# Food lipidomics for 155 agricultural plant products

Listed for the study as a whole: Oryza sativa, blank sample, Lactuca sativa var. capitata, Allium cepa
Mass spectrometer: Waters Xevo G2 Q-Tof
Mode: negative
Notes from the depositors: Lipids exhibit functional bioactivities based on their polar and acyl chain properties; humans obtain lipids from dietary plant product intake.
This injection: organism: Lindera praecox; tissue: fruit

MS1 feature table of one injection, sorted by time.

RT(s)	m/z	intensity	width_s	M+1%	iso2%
140	590.3007	4.2e2	2	-	-
140	1146.5859	2.3e2	2	-	-
140	271.0628	7.0e2	3	-	-
140	1183.5429	6.3e2	3	-	-
140	651.3106	2.2e2	2	-	-
140	638.3224	2.1e2	2	-	-
140	589.2934	6.2e2	4	-	-
140	1184.5316	3.8e2	2	-	-
140	320.7197	3.4e2	3	-	-
141	144.8789	5.1e2	1	-	-
141	285.2421	1.7e2	1	-	-
141	665.3168	1.5e2	2	-	-
141	398.3078	3.9e2	2	-	-
142	221.8423	4.3e2	1	-	-
142	322.7154	2.7e2	2	-	-
142	318.7198	2.5e2	5	-	-
142	223.8412	3.2e2	2	-	-
142	162.8386	1.8e2	5	-	-
143	195.8081	5.5e2	2	-	-
143	378.1446	5.4e2	3	-	-
143	761.2937	2.9e2	2	-	-
144	109.0387	4.8e2	3	-	-
144	320.7171	4.8e2	3	-	-
144	115.9183	2.0e2	5	-	-
145	396.1146	3.9e2	4	-	-
145	630.3390	5.0e2	3	-	-
145	671.4575	2.8e2	3	-	-
145	107.0236	2.6e2	4	-	-
146	629.3220	3.1e2	3	-	-
146	406.1499	2.4e2	3	-	-
146	160.8422	2.4e2	7	-	-
146	116.9313	1.6e2	3	-	-
146	610.3767	3.4e2	4	-	-
146	121.0384	3.1e2	4	-	-
146	136.0489	1.8e2	3	-	-
146	255.8186	3.5e2	3	-	-
146	199.8024	3.2e2	2	-	-
146	614.3442	2.2e2	4	-	-
146	261.8907	1.5e2	2	-	-
147	610.3671	4.9e2	2	-	-
147	101.9346	2.1e2	6	-	-
147	257.8216	3.1e2	3	-	-
147	263.8910	2.6e2	2	-	-
147	144.9226	2.2e2	3	-	-
147	146.9670	2.0e2	2	-	-
147	629.3319	1.7e2	1	-	-
148	691.3896	4.0e2	3	-	-
148	189.8575	1.8e2	2	-	-
148	299.2043	1.6e2	2	-	-
148	695.4656	2.1e2	3	-	-
148	729.2706	6.5e2	2	-	-
148	599.3070	5.0e2	3	62	-
148	315.1604	3.5e2	2	-	-
148	261.8951	2.3e2	1	-	-
148	160.0511	1.8e2	2	-	-
148	544.4332	3.4e2	3	-	-
148	144.8800	2.3e2	3	-	-
148	134.8924	2.0e2	3	-	-
149	221.8405	7.0e2	4	-	-
149	569.4260	3.2e2	4	-	-
149	732.1197	3.1e2	2	-	-
149	615.3017	5.2e2	2	-	-
149	195.8116	4.7e2	5	-	-
149	322.7185	2.3e2	2	-	-
149	299.1987	2.6e2	1	-	-
149	654.3138	3.6e2	2	-	-
150	109.0374	3.5e2	2	-	-
150	297.2475	3.2e2	2	-	-
150	603.3106	5.0e2	2	40	-
150	613.3444	6.0e2	2	33	-
150	730.2845	3.5e2	2	-	-
150	439.3407	4.3e2	2	25	-
150	639.3603	2.9e2	2	-	-
150	671.4662	2.2e2	2	-	-
151	630.3368	2.3e2	3	-	-
151	124.0517	1.8e2	4	-	-
151	199.8067	5.2e2	3	-	-
151	320.7225	3.2e2	2	-	-
151	322.7130	3.1e2	1	-	-
151	159.9752	3.1e2	3	-	-
151	162.8391	1.6e2	5	-	-
152	630.3229	4.2e2	2	-	-
152	195.8145	2.5e2	2	-	-
152	261.8950	1.9e2	2	-	-
152	253.2168	2.8e2	2	-	-
152	289.2157	5.2e2	2	-	-
152	245.2256	2.2e2	2	-	-
152	191.0155	2.2e2	2	-	-
152	106.0396	1.8e2	2	-	-
152	138.0199	1.8e2	2	-	-
152	677.3392	3.7e2	2	-	-
153	219.8477	7.1e2	4	-	-
153	221.8369	6.0e2	2	-	-
153	794.1695	4.2e2	2	67	-
153	667.3133	4.4e2	2	-	-
153	320.7169	4.0e2	4	-	-
153	792.1704	4.2e2	2	-	-
153	604.3677	3.0e2	3	-	-
153	307.2276	2.7e2	4	-	-
154	200.8626	1.9e2	3	-	-
154	134.0376	1.8e2	4	-	-
154	433.2359	2.4e2	2	-	-
154	320.7247	2.4e2	4	-	-
155	109.0387	5.6e2	2	-	-
155	223.0293	2.7e2	4	-	-
155	210.9453	2.6e2	1	-	-
155	431.2852	6.8e2	3	-	-
155	239.0604	5.0e2	2	-	-
155	160.8451	2.6e2	5	-	-
155	130.0392	2.5e2	2	-	-
155	718.4126	2.1e2	3	-	-
155	335.2531	2.0e2	2	-	-
155	144.8822	2.0e2	3	-	-
156	221.8403	5.4e2	2	-	-
156	261.9021	3.1e2	1	-	-
156	577.3802	2.8e2	2	-	-
156	144.9211	1.8e2	2	-	-
156	717.3992	4.8e2	2	-	-
156	335.2644	2.1e2	3	-	-
156	671.4560	3.9e2	2	-	-
156	322.7168	3.2e2	3	-	-
156	437.2738	2.1e2	2	-	-
156	182.8380	1.7e2	3	-	-
157	101.9332	1.6e2	1	-	-
157	142.8819	2.8e2	7	-	-
157	169.0491	1.7e2	2	-	-
157	134.8952	1.8e2	3	-	-
157	121.0377	1.7e2	2	-	-
157	197.8102	4.7e2	8	-	-
157	199.8050	2.8e2	5	-	-
158	255.8234	2.7e2	3	-	-
158	106.0399	2.5e2	2	-	-
158	200.8591	1.9e2	3	-	-
158	299.2641	2.0e2	1	-	-
158	197.8061	4.4e2	5	-	-
158	121.0413	2.6e2	6	-	-
158	322.7087	2.3e2	3	-	-
159	546.4298	5.3e2	4	-	-
159	313.2768	3.9e2	2	-	-
159	257.8229	2.6e2	5	-	-
159	616.3713	5.6e2	2	-	-
159	221.8388	5.5e2	3	-	-
159	271.2453	5.3e2	4	28	-
159	459.3447	2.0e2	3	-	-
159	144.9202	1.7e2	3	-	-
160	631.3150	4.0e2	4	-	-
161	635.2779	2.9e2	3	-	-
161	502.0823	2.4e2	3	-	-
161	220.8443	1.9e2	4	-	-
161	500.0845	3.9e2	4	-	-
161	671.4660	3.6e2	5	-	-
161	333.2508	3.4e2	2	-	-
161	661.3984	1.6e2	3	-	-
162	408.1650	4.6e2	4	-	-
162	136.0454	2.5e2	4	-	-
162	182.8367	2.7e2	4	-	-
163	695.4631	2.4e2	3	-	-
163	322.7167	4.9e2	2	-	-
164	109.0410	6.3e2	6	-	-
164	553.4294	3.2e2	4	-	-
164	144.8830	2.1e2	1	-	-
164	581.3532	2.0e2	3	-	-
164	160.8424	2.3e2	5	-	-
166	465.3110	4.1e2	2	-	-
166	130.0430	2.9e2	1	-	-
166	191.0166	1.9e2	1	-	-
166	299.2582	1.8e2	3	-	-
167	255.8275	4.3e2	1	-	-
167	322.7177	2.9e2	1	-	-
167	159.9780	2.9e2	2	-	-
167	527.4023	3.8e2	2	-	-
168	255.8223	2.4e2	2	-	-
168	481.3125	5.4e2	2	-	-
168	433.2367	1.7e2	2	-	-
168	136.0494	2.0e2	4	-	-
168	144.9224	2.3e2	2	-	-
168	160.8404	2.0e2	3	-	-
168	210.9518	1.7e2	3	-	-
169	195.8113	4.8e2	8	-	-
169	144.8838	3.0e2	1	-	-
169	199.8052	2.7e2	4	-	-
169	133.0135	2.4e2	1	-	-
169	110.0261	4.1e2	1	-	-
169	802.5052	1.6e2	3	-	-
169	693.4615	2.3e2	2	-	-
170	662.3048	3.8e2	3	-	-
170	572.4669	2.4e2	4	-	-
170	635.2748	2.0e2	2	46	-
170	669.4486	1.7e2	3	-	-
170	144.8867	4.8e2	3	-	-
170	612.1305	3.2e2	3	-	-
173	672.4571	3.0e2	4	-	-
173	645.3071	7.2e2	3	-	-
173	299.1999	1.8e2	8	-	-
173	403.1692	1.6e2	4	-	-
174	610.3858	2.3e2	4	-	-
174	134.8939	1.6e2	4	-	-
174	419.3156	5.2e2	2	-	-
175	221.8429	6.8e2	7	-	-
175	255.8274	3.1e2	5	-	-
175	353.1630	2.1e2	3	-	-
176	424.2961	4.6e2	4	-	-
176	503.3338	2.9e2	6	-	-
176	656.4107	2.3e2	3	-	-
176	137.0073	2.1e2	5	-	-
176	613.4012	1.6e2	3	-	-
176	782.4158	1.5e2	3	-	-
176	138.0265	2.6e2	3	-	-
177	195.8133	4.1e2	7	-	-
177	841.4980	1.8e2	5	-	-
177	148.0522	1.7e2	6	-	-
177	765.4295	1.6e2	1	-	-
177	101.9331	3.9e2	2	-	-
177	320.7116	2.8e2	2	-	-
177	605.4071	5.7e2	3	-	-
177	401.3076	5.2e2	2	-	-
177	466.3624	4.7e2	3	-	-
177	261.8926	2.4e2	2	-	-
178	335.2557	2.8e2	4	-	-
178	223.8370	3.6e2	2	-	-
178	852.5014	2.7e2	2	-	-
178	197.8100	5.8e2	5	-	-
178	530.4255	3.5e2	4	-	-
178	297.0452	1.6e2	3	-	-
178	165.0389	3.0e2	3	-	-
179	835.5293	4.7e2	3	-	-
179	109.0400	4.6e2	2	-	-
179	195.8066	3.3e2	5	-	-
179	903.4849	2.9e2	1	-	-
179	239.0572	1.8e2	3	-	-
179	324.7164	1.8e2	8	-	-
179	527.4161	1.6e2	4	-	-
179	159.9759	2.2e2	2	-	-
179	134.0382	2.1e2	2	-	-
179	450.2756	1.6e2	3	-	-
180	273.2571	5.0e2	3	-	-
180	605.4108	4.7e2	2	-	-
180	199.8054	4.4e2	2	-	-
180	485.3651	4.1e2	2	-	-
180	382.1780	2.3e2	2	-	-
180	586.1237	3.0e2	3	-	-
180	257.8184	2.1e2	5	-	-
181	106.0394	1.9e2	7	-	-
181	584.1174	4.8e2	2	-	-
182	671.4611	2.4e2	9	60	-
183	136.0527	1.6e2	4	-	-
183	573.4497	7.1e2	6	-	-
184	219.8456	6.0e2	3	-	-
184	568.2791	5.8e2	4	-	-
184	582.1233	3.0e2	3	-	-
185	555.4364	3.9e2	3	-	-
186	289.0697	3.8e2	3	-	-
186	320.7193	2.9e2	6	-	-
186	182.8399	2.7e2	3	-	-
186	341.3056	2.6e2	3	-	-
186	461.3616	5.6e2	4	-	-
186	221.8448	5.4e2	2	-	-
186	307.2663	3.5e2	2	-	-
186	878.4204	2.3e2	3	-	-
186	255.8248	2.3e2	5	-	-
186	669.4593	1.7e2	2	-	-
186	137.0122	2.0e2	3	-	-
186	836.3630	1.8e2	2	-	-
187	754.4137	4.6e2	3	-	-
187	142.8817	2.8e2	1	-	-
187	419.2633	2.2e2	1	-	-
187	427.3251	5.0e2	4	-	-
187	255.8321	2.5e2	2	-	-
187	121.0395	1.9e2	5	-	-
187	878.4982	1.7e2	3	-	-
188	101.9332	1.9e2	4	-	-
188	219.8434	5.1e2	5	-	-
188	462.3568	4.3e2	3	-	-
188	782.4239	3.4e2	3	-	-
188	734.4778	2.8e2	2	-	-
188	257.8149	2.6e2	2	-	-
188	571.4435	2.7e2	3	-	-
188	144.8810	2.5e2	3	-	-
189	815.4038	6.9e2	3	43	-
189	448.3464	3.0e2	3	-	-
189	543.4066	1.6e2	3	-	-
190	671.4646	3.2e2	5	-	-
190	786.4224	1.8e2	3	-	-
190	134.0375	1.5e2	3	-	-
190	556.4452	5.6e2	5	-	-
190	512.3575	4.6e2	2	-	-
190	195.8114	1.6e2	3	-	-
191	610.3936	4.2e2	4	-	-
191	611.3968	2.8e2	3	-	-
191	530.4246	1.8e2	1	-	-
191	433.2389	1.6e2	4	-	-
191	487.3795	1.8e2	5	-	-
192	905.5356	1.9e2	4	-	-
192	219.8486	6.6e2	3	-	-
192	322.7210	2.7e2	6	-	-
192	383.3514	2.5e2	4	-	-
192	498.4195	3.8e2	4	42	-
192	747.4363	2.5e2	4	-	-
192	935.4503	2.2e2	2	-	-
193	107.0227	4.6e2	2	-	-
193	495.3973	4.1e2	3	-	-
193	568.2809	2.0e2	3	-	-
194	195.8109	4.6e2	3	-	-
194	695.4608	3.2e2	11	-	-
194	299.2024	2.4e2	4	-	-
194	633.4356	6.2e2	6	-	-
194	465.3590	4.8e2	5	-	-
194	255.8220	3.4e2	3	-	-
194	567.2812	3.2e2	3	-	-
194	510.3511	7.2e2	7	-	-
194	607.3285	4.5e2	3	-	-
194	221.8415	2.4e2	8	-	-
195	558.4662	4.2e2	2	-	-
195	532.3644	3.5e2	2	-	-
195	121.0391	1.8e2	5	-	-
195	101.9330	3.1e2	5	-	-
196	531.3662	4.7e2	4	-	-
196	598.3892	3.6e2	4	-	-
198	180.8407	6.6e2	5	-	-
198	200.8587	6.1e2	4	-	-
198	322.7134	3.2e2	3	-	-
198	381.3366	2.5e2	2	-	-
198	160.8407	2.1e2	7	-	-
198	709.4799	2.0e2	3	-	-
198	137.0093	1.6e2	5	-	-
198	191.0180	2.0e2	2	-	-
198	324.7117	1.6e2	3	-	-
199	573.4354	1.7e2	4	-	-
199	703.4352	2.4e2	2	-	-
199	116.9293	2.3e2	4	-	-
199	764.5046	2.2e2	2	-	-
199	814.4915	4.3e2	2	-	-
199	159.9757	2.3e2	2	-	-
199	553.4270	5.0e2	4	-	-
199	813.4882	4.8e2	6	-	-
199	508.4164	4.4e2	2	-	-
199	830.4918	2.8e2	7	-	-
200	556.4435	5.5e2	1	-	-
200	643.4970	3.3e2	4	52	-
200	133.0157	2.4e2	3	-	-
200	101.9341	2.4e2	1	-	-
200	558.4757	1.8e2	3	-	-
200	148.0486	2.6e2	5	-	-
200	123.0575	2.3e2	2	-	-
200	765.4734	5.4e2	3	-	-
201	315.1597	3.8e2	2	-	-
201	444.1076	2.9e2	2	-	-
201	671.4603	3.7e2	6	-	-
201	1196.5960	2.1e2	4	-	-
202	669.4649	6.9e2	3	-	-
202	136.0540	3.1e2	3	-	-
202	443.2447	2.9e2	5	-	-
202	813.4554	2.6e2	3	-	-
203	307.2286	5.3e2	6	-	-
203	903.4826	4.9e2	4	-	-
203	320.7198	2.4e2	6	-	-
203	842.5148	4.2e2	4	-	-
203	299.1997	1.8e2	3	-	-
204	817.4857	7.0e2	4	44	-
204	858.5169	2.5e2	3	-	-
205	491.3744	4.1e2	4	-	-
205	462.3698	2.1e2	6	-	-
206	461.3584	5.6e2	2	-	-
206	121.0419	1.6e2	4	-	-
206	805.4840	6.3e2	4	-	-
206	489.3923	6.0e2	4	-	-
206	487.3198	5.8e2	7	-	-
207	322.7188	3.5e2	9	-	-
207	109.0378	3.5e2	12	-	-
207	615.4712	2.6e2	8	-	-
207	433.2340	1.8e2	5	-	-
208	425.3642	7.1e2	3	-	-
208	671.4665	4.4e2	11	-	-
208	866.5147	3.5e2	3	-	-
208	467.3593	3.4e2	5	-	-
209	641.4697	2.3e2	6	-	-
209	829.4867	1.8e2	5	-	-
210	713.4783	3.9e2	4	-	-
210	642.4783	1.9e2	7	-	-
210	109.0432	4.6e2	6	-	-
211	1033.5580	5.4e2	6	-	-
211	835.5253	2.4e2	6	-	-
213	555.4441	7.0e2	6	-	-
213	111.0075	1.6e2	6	-	-
214	929.4707	6.7e2	4	-	-
214	1095.5628	5.5e2	7	-	-
214	769.5021	4.0e2	7	41	-
215	844.5074	2.2e2	8	-	-
215	878.6505	1.7e2	4	-	-
217	761.5154	7.2e2	4	46	-
217	792.5144	3.9e2	5	-	-
217	696.4710	3.1e2	5	-	-
217	487.3780	2.1e2	6	-	-
217	144.8845	1.9e2	4	-	-
217	106.0409	1.8e2	5	-	-
218	116.9262	4.1e2	4	-	-
218	669.4444	3.9e2	9	-	-
218	1443.0164	3.3e2	4	-	-
218	811.4701	2.9e2	4	-	-
218	911.5733	2.5e2	3	-	-
